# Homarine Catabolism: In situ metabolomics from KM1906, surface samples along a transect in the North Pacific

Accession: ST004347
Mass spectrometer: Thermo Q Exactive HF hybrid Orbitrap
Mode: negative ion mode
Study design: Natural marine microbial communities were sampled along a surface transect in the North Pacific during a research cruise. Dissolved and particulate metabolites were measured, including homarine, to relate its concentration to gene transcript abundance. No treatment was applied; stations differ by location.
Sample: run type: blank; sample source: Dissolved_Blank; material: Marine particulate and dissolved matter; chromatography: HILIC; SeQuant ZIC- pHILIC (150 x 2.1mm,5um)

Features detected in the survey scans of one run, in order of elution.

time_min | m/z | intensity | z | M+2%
21.91 | 215.082 | 6.0e4 | - | -
21.93 | 111.055 | 2.6e5 | - | -
21.93 | 76.003 | 9.4e4 | - | -
21.93 | 63.961 | 6.7e4 | - | -
21.94 | 61.001 | 2.7e5 | - | -
21.94 | 129.030 | 9.8e4 | - | -
21.94 | 100.039 | 9.0e4 | - | -
21.94 | 112.039 | 7.1e4 | - | -
21.94 | 87.019 | 5.0e4 | - | -
21.94 | 123.966 | 4.9e4 | - | -
21.96 | 82.040 | 2.9e5 | - | -
21.96 | 140.046 | 2.3e5 | - | -
21.96 | 114.019 | 1.7e5 | - | -
21.96 | 138.030 | 1.0e5 | - | -
21.96 | 88.003 | 8.1e4 | - | -
21.96 | 169.086 | 5.7e4 | - | -
21.96 | 165.041 | 5.5e4 | - | -
